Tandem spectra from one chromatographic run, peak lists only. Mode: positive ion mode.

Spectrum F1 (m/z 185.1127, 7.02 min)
143.9583 1000
163.9424 597
185.1166 433
163.1125 431
110.0677 332
102.9542 277
161.9646 270
167.0688 250
103.9623 205
127.9633 196

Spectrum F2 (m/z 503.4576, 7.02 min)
503.4574 1000
257.2209 101
123.1183 90
102.9821 81
284.9741 70
150.8932 69
154.0997 69
471.3036 68
110.0579 67
430.3617 66

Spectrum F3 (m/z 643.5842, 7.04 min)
643.5815 1000
391.3053 453
121.0136 234
137.0077 144
153.0065 137
627.4443 125
371.0943 111
560.1127 101
258.0067 99
440.3440 93

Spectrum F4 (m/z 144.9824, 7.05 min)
144.9832 1000
121.9661 708
131.9588 272
122.0232 212
127.9754 166
104.0071 137
117.9829 103
103.9561 97
121.9297 92

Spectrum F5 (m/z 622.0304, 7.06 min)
622.0259 1000
369.2433 130
343.1845 112
367.2466 101
184.0724 91
591.3652 81
313.1845 78
558.0352 65
539.9999 61
262.1209 55

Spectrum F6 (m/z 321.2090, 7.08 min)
135.0126 1000
120.9960 541
102.9827 180
153.0222 136
263.0367 115
279.2456 113
280.2573 100
319.2629 87
269.0860 79
297.0171 76

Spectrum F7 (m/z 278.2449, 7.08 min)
196.9397 1000
151.1067 890
159.1134 795
231.9264 583
256.9172 575
195.9066 567
139.9870 551
254.9550 504
221.9450 488
192.9798 441

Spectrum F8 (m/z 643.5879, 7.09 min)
643.5899 1000
121.0126 362
391.3063 325
392.3102 248
343.1909 180
171.0133 132
601.5026 126
93.0444 125
373.2865 123
391.2432 121

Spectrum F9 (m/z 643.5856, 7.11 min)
643.5927 1000
391.3057 559
137.0049 223
121.0179 203
407.3025 181
155.0145 159
342.1694 152
152.9991 146
123.0111 139
172.0087 136

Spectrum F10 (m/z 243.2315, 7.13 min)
243.2348 1000
109.0984 156
121.0987 147
160.0795 119
163.1562 112
198.1818 97
184.0865 96
181.1525 58
201.8426 38

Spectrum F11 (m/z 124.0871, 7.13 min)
124.0865 1000
124.1241 188
124.1399 119
123.0924 93
123.9646 50

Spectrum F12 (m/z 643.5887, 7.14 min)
643.5898 1000
121.0127 368
391.3016 318
137.0081 164
359.1860 158
375.2914 116
414.3160 109
171.0163 108
636.1219 102
95.0855 96

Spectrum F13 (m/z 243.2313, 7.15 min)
243.2339 1000
95.0846 382
191.1651 269
99.1190 243
223.9277 240
187.1806 214
142.0172 197
224.2004 185
176.9906 173
103.0747 162

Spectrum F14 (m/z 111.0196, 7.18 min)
91.0082 1000
89.8937 109

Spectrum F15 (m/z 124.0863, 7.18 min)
124.0869 1000
113.9581 112

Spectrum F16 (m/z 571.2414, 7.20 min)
304.0115 1000
499.2097 369
331.0237 269
472.1923 228
500.2147 178
288.0162 170
306.0219 126
305.0124 119
227.0429 118
260.0205 112

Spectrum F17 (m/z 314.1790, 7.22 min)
314.1789 1000
145.9899 591
297.2577 54
290.1653 49
312.3596 42
272.8680 40
279.2609 40
219.1123 39
183.2033 39
312.3215 31

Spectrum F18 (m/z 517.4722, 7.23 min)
517.4731 1000
444.3848 186
515.4568 153
445.3862 96
123.1167 91
378.3397 51
515.3768 36
379.3408 34
443.3646 29
137.0945 29

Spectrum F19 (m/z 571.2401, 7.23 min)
304.0084 1000
331.0181 880
569.3956 586
313.0031 498
295.2578 493
420.7950 444
85.0651 436
525.3403 427
307.1383 422
357.7725 418

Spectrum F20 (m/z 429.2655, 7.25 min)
429.2639 1000
153.1708 160
167.0064 151
184.0724 149
427.2503 126
176.0632 124
413.3666 120
264.2663 117
427.2987 117
245.1203 113

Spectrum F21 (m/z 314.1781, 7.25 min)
314.1801 1000
227.1811 279
265.1389 263
127.1460 255
259.0644 247
195.1307 225
145.9922 212
163.0360 202
275.0327 199
159.0224 186

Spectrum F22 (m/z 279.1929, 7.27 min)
279.1920 1000
111.1157 114
149.0261 113
225.1823 111
195.9146 107
254.0614 87
139.0606 66
277.2154 64
247.2392 61
150.0279 59

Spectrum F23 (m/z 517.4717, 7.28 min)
517.4719 1000
515.4609 109
444.3875 93
445.3844 71
123.1164 40
443.3694 31
378.3421 30
122.1071 28
442.3720 26
233.2227 25

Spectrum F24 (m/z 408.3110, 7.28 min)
184.0721 1000
264.2679 560
367.2671 221
153.0599 196
398.3373 175
167.0405 169
400.3497 169
131.0471 160
109.0445 157
363.1582 148

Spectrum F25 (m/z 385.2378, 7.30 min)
383.2618 1000
383.2258 461
329.1701 294
195.1296 253
304.7899 216
108.0709 214
172.1160 214
299.2784 211
256.1347 208
327.2036 201

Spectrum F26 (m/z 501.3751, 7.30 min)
501.3769 1000
430.3693 236
245.0828 88
499.3496 84
266.2519 83
372.1717 78
201.1324 76
188.0255 68
484.1639 67
499.3240 66

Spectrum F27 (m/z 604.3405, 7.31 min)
604.3394 1000
601.4843 217
577.3334 186
418.1352 155
319.1621 135
419.1415 121
313.1913 118
602.3746 115
473.2365 111
213.0049 102

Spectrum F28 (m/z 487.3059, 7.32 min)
487.3062 1000
485.2875 164
121.0605 96
127.1117 89
100.1195 85
468.3510 84
125.0799 81
219.9791 79
215.9561 77
460.2603 75

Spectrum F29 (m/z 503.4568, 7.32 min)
503.4568 1000
501.3759 560
430.3570 305
431.3820 275
444.2143 160
245.1547 141
420.9685 138
137.0940 131
485.1933 131
489.0474 129

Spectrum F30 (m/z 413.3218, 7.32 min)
413.3233 1000
373.2290 139
184.0722 135
407.2921 120
231.2136 103
313.2775 103
93.0680 101
131.0701 100
338.1995 95
411.2418 89

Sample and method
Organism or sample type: Homo sapiens
MS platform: maXis
Preparation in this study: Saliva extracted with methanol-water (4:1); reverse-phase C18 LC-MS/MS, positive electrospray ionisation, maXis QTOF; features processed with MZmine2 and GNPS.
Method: C18 reverse phase, ESI positive, maXis
Dentition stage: Mixed
Extract: methanol-water (4:1)
Material: saliva
Clinical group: severe dental caries
Project: Children Saliva
